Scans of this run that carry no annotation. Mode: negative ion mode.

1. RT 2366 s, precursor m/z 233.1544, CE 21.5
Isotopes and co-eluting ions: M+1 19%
BEGIN PEAKS
233.1542|10000
210.9869|110
203.8733|94
188.9415|255
181.8542|83
176.9407|96
116.9197|93
70.9663|493
67.0086|83
END PEAKS

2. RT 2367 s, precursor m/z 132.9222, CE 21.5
BEGIN PEAKS
132.9222|2393
116.9196|429
115.9194|10000
100.9322|939
END PEAKS

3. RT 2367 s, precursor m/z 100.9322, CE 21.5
BEGIN PEAKS
100.9322|10000
70.3520|193
END PEAKS

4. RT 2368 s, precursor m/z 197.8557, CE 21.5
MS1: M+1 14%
BEGIN PEAKS
197.8559|10000
153.0913|514
62.9636|323
END PEAKS

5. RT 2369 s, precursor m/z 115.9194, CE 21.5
BEGIN PEAKS
115.9194|10000
99.9243|1071
70.9092|132
END PEAKS

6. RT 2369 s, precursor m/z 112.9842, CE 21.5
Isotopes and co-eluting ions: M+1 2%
BEGIN PEAKS
112.9842|936
68.9942|10000
END PEAKS

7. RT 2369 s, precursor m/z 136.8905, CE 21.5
BEGIN PEAKS
136.8905|10000
93.0333|1382
70.0894|2006
70.0853|373
69.9407|228
END PEAKS

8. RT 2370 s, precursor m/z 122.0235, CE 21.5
BEGIN PEAKS
122.0233|10000
94.0285|3997
71.9967|929
61.0378|732
END PEAKS

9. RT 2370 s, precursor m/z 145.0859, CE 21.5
BEGIN PEAKS
116.9273|511
116.9195|1103
115.9194|10000
101.9324|706
101.0593|278
100.9322|8232
99.9244|607
70.0510|1194
END PEAKS

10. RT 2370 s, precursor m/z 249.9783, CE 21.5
BEGIN PEAKS
103.9187|5283
71.0685|10000
71.0642|9256
END PEAKS

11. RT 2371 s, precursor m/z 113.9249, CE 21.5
BEGIN PEAKS
113.9249|10000
97.9300|1066
69.9976|793
68.9942|966
60.0151|71
END PEAKS

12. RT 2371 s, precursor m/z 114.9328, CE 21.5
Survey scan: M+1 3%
BEGIN PEAKS
114.9327|10000
99.9244|7612
97.9299|844
68.9942|503
END PEAKS

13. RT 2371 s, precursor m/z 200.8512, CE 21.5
BEGIN PEAKS
158.8929|789
156.8940|2958
112.9385|1132
99.9243|10000
END PEAKS

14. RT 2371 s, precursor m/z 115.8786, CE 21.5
BEGIN PEAKS
99.9244|10000
70.4400|1487
END PEAKS

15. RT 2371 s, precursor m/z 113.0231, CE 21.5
BEGIN PEAKS
68.9943|10000
END PEAKS

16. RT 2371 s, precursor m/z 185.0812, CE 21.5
BEGIN PEAKS
185.0811|2708
156.8938|10000
141.0908|5049
140.8991|5215
125.0960|1516
105.1291|482
99.9240|604
87.9438|479
87.9377|429
57.0522|477
END PEAKS

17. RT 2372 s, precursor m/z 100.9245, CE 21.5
BEGIN PEAKS
100.9246|10000
83.9293|185
END PEAKS

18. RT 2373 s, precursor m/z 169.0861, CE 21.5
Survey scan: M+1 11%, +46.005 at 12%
BEGIN PEAKS
169.0862|3674
125.0959|10000
125.0595|710
END PEAKS

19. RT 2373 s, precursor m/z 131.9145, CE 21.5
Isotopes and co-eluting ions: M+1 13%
BEGIN PEAKS
115.9194|10000
100.9322|726
99.9243|859
END PEAKS

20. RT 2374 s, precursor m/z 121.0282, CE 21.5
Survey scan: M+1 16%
BEGIN PEAKS
121.0282|10000
94.0286|622
66.0060|284
61.0162|323
END PEAKS

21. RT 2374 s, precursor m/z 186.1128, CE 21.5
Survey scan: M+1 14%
BEGIN PEAKS
186.1128|10000
158.8923|2386
142.8970|1372
125.0959|6001
99.9245|427
80.0825|269
END PEAKS

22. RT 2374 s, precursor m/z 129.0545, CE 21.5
BEGIN PEAKS
129.0541|3035
99.9244|10000
85.0642|3042
85.0281|6465
84.9837|8691
63.0273|2566
60.0003|2333
END PEAKS

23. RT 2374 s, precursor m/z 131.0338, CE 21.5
BEGIN PEAKS
131.0341|1451
113.9249|10000
99.9244|3494
98.9379|672
92.8639|407
87.0438|2937
85.0643|583
59.0120|388
58.9635|400
END PEAKS

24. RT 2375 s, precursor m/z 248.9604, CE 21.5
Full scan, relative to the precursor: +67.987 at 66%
BEGIN PEAKS
248.9605|7913
181.1380|7355
171.1221|7361
112.9845|10000
72.0142|7951
END PEAKS

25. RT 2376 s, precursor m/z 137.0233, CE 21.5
BEGIN PEAKS
137.0235|10000
93.0330|9626
90.0685|1665
70.9115|1863
53.0837|1704
END PEAKS

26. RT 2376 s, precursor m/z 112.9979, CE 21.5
BEGIN PEAKS
68.9943|10000
END PEAKS

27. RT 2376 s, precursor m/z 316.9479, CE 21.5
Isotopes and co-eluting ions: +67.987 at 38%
BEGIN PEAKS
241.8156|3521
230.9040|1771
207.6718|1877
120.9578|1748
95.1792|1649
79.3616|1461
75.6932|1609
70.4969|4058
70.4926|10000
53.7923|1696
53.5047|1703
END PEAKS

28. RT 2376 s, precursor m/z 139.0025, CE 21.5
BEGIN PEAKS
139.0027|10000
129.8412|2888
111.0076|8184
END PEAKS

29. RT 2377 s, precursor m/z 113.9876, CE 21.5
BEGIN PEAKS
113.9880|1375
97.9299|10000
71.0009|2703
70.9967|1274
69.9976|7582
68.9942|8668
56.9058|572
END PEAKS

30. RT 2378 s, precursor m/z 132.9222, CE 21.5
BEGIN PEAKS
132.9222|1833
116.9197|433
115.9194|10000
100.9322|938
END PEAKS

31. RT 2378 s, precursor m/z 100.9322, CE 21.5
BEGIN PEAKS
100.9647|53
100.9322|10000
100.9247|2681
100.9025|51
99.9244|2686
END PEAKS

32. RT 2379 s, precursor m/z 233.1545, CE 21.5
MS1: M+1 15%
BEGIN PEAKS
233.1543|10000
188.9419|208
176.9423|116
159.0647|108
135.1612|108
83.0487|170
END PEAKS

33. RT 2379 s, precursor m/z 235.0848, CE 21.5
BEGIN PEAKS
199.8502|4467
190.9290|4666
146.9583|9245
145.0157|10000
128.9843|4614
106.9272|4485
103.9187|3972
102.9322|3697
90.9320|7471
89.0884|2900
89.0417|3235
56.9729|3214
53.0609|2869
END PEAKS

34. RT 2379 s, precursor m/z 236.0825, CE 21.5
BEGIN PEAKS
236.0844|1738
190.9281|929
178.0403|10000
176.0246|6543
174.0091|1719
172.1321|930
145.9293|1434
139.1055|870
107.9254|920
103.9188|3218
91.9299|2474
87.9241|1144
END PEAKS

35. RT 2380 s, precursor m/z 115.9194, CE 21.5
BEGIN PEAKS
115.9194|10000
99.9243|1108
70.9117|150
END PEAKS

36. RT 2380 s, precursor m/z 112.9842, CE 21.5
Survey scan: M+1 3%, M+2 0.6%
BEGIN PEAKS
112.9843|966
68.9943|10000
END PEAKS

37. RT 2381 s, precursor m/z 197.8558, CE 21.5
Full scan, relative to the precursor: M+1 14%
BEGIN PEAKS
197.8560|10000
109.0434|363
END PEAKS

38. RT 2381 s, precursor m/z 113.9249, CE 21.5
BEGIN PEAKS
113.9249|10000
107.0419|74
97.9298|1026
93.0019|81
69.9976|847
68.9943|1038
END PEAKS

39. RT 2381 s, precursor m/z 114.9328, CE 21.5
BEGIN PEAKS
114.9328|10000
99.9244|7544
97.9299|750
71.0488|204
68.9942|414
END PEAKS

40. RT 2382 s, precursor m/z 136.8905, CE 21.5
BEGIN PEAKS
136.8905|10000
119.0691|342
93.0330|1147
78.0001|293
63.0579|254
END PEAKS

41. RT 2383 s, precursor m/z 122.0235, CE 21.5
BEGIN PEAKS
122.0234|10000
114.9182|635
94.0284|3752
END PEAKS

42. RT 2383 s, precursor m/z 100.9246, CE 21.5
BEGIN PEAKS
100.9246|10000
83.9294|193
END PEAKS

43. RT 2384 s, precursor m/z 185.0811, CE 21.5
BEGIN PEAKS
185.0810|3694
156.8938|10000
154.9498|536
141.0909|6367
140.8990|6045
125.0960|1709
99.9237|631
60.9024|556
END PEAKS

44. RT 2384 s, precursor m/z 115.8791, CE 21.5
BEGIN PEAKS
99.9243|10000
69.9136|2613
END PEAKS

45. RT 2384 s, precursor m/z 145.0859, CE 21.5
BEGIN PEAKS
116.9272|438
116.9195|1120
115.9194|10000
101.9325|972
101.0592|307
100.9322|8794
99.9244|840
END PEAKS

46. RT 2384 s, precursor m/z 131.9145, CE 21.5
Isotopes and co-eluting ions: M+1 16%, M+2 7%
BEGIN PEAKS
115.9194|10000
100.9322|725
99.9243|787
70.9986|347
END PEAKS

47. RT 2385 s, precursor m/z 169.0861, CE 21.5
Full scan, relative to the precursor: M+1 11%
BEGIN PEAKS
169.0862|4988
148.0765|490
125.0958|10000
125.0594|1434
113.9695|562
97.0643|724
71.0486|1257
END PEAKS

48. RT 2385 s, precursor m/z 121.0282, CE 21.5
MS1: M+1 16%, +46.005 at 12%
BEGIN PEAKS
121.0282|10000
94.0284|682
83.0574|317
53.0258|330
END PEAKS

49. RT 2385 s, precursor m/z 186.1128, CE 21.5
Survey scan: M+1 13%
BEGIN PEAKS
186.1128|10000
158.8916|1880
142.8971|1428
142.0947|335
141.9040|334
125.0959|5483
116.9267|366
66.0538|354
END PEAKS

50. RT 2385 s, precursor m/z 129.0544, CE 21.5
BEGIN PEAKS
129.0543|2778
109.9032|2438
99.9243|10000
86.0861|2375
85.0279|5078
84.9837|7207
84.9371|2478
END PEAKS

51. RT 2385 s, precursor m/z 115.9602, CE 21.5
BEGIN PEAKS
115.9567|446
99.9244|10000
END PEAKS

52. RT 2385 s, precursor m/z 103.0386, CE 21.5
BEGIN PEAKS
103.0386|5279
100.9245|10000
99.9246|2256
59.0123|1495
57.0331|8472
END PEAKS

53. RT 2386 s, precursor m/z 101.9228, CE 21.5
BEGIN PEAKS
101.9227|4399
99.9244|10000
END PEAKS

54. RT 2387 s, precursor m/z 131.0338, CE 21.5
BEGIN PEAKS
131.0337|494
113.9248|10000
99.9242|3203
87.0437|1945
85.0644|674
59.0123|578
END PEAKS

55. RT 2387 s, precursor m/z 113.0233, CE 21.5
BEGIN PEAKS
68.9943|10000
END PEAKS

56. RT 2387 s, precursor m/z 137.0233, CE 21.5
BEGIN PEAKS
137.0238|10000
93.0329|7915
58.9738|1429
51.0562|1583
50.0609|1785
END PEAKS

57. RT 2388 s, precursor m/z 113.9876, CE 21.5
BEGIN PEAKS
113.9874|1210
97.9298|6013
71.0062|444
69.9973|10000
68.9942|6586
62.9471|388
END PEAKS

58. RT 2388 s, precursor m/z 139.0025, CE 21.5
BEGIN PEAKS
139.0025|7583
111.0072|7759
103.1816|2013
90.7138|2006
83.3621|2346
70.8025|10000
59.4875|2125
57.1175|1953
END PEAKS

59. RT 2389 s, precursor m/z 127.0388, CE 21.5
BEGIN PEAKS
127.0392|9287
83.0489|10000
82.9876|9106
55.9254|5400
END PEAKS

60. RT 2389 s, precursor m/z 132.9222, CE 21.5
BEGIN PEAKS
132.9222|1858
116.9195|397
115.9194|10000
100.9322|899
END PEAKS

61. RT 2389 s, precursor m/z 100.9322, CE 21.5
BEGIN PEAKS
100.9322|10000
83.9296|61
END PEAKS

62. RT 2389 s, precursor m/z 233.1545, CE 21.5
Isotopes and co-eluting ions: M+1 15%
BEGIN PEAKS
233.1543|10000
209.8727|88
193.2488|99
188.9419|378
160.1325|93
147.1550|103
118.1146|99
83.0486|190
71.0711|222
71.0668|320
END PEAKS

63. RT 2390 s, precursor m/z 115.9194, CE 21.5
BEGIN PEAKS
115.9194|10000
99.9243|1202
70.9100|164
END PEAKS

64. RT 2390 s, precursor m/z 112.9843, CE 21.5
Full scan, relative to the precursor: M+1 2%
BEGIN PEAKS
112.9843|988
68.9942|10000
END PEAKS

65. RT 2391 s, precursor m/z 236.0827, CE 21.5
BEGIN PEAKS
236.0831|2075
180.1591|1031
178.0402|10000
176.0246|6924
174.0091|1973
171.1029|959
113.9010|1039
110.1335|936
107.9249|1514
103.9188|4390
91.9299|3171
END PEAKS

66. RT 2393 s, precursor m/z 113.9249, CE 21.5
BEGIN PEAKS
113.9249|10000
97.9298|1192
69.9975|923
68.9943|1006
END PEAKS

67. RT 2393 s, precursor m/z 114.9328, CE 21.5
BEGIN PEAKS
114.9327|10000
99.9243|7793
97.9300|1110
68.9942|350
END PEAKS

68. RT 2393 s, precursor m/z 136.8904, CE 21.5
BEGIN PEAKS
136.8905|10000
128.1466|267
93.0332|1268
78.1041|270
END PEAKS

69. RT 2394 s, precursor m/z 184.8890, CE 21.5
BEGIN PEAKS
184.8887|2507
156.8937|10000
141.0910|7324
140.8987|7329
117.9280|758
END PEAKS

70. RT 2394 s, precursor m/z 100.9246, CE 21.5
BEGIN PEAKS
100.9635|56
100.9322|10000
100.9246|3491
99.9243|3547
END PEAKS

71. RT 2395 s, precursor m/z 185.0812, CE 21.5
BEGIN PEAKS
185.0807|5088
168.0339|697
156.8938|10000
141.0910|8296
140.8989|6914
125.0961|1901
123.0803|1078
116.9267|804
99.9243|939
71.0012|2295
70.9970|1296
END PEAKS

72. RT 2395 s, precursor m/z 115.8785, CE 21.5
BEGIN PEAKS
115.8777|463
99.9244|10000
70.7477|1111
END PEAKS

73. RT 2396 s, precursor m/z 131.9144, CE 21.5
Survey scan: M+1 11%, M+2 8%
BEGIN PEAKS
115.9194|10000
100.9324|622
99.9244|873
70.9999|208
END PEAKS

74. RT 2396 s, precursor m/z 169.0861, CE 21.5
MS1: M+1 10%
BEGIN PEAKS
169.0859|4265
125.0959|10000
125.0595|560
123.0952|372
123.0814|414
97.0644|511
71.0487|640
END PEAKS

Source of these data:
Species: Solanum lycopersicum
Mass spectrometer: Thermo Q Exactive Plus Orbitrap
Extract: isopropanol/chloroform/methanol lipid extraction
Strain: Moneymaker
Treatment: hypoxia (48 h waterlogging)
Material: roots
Method: C30 reversed phase, negative mode
Sample: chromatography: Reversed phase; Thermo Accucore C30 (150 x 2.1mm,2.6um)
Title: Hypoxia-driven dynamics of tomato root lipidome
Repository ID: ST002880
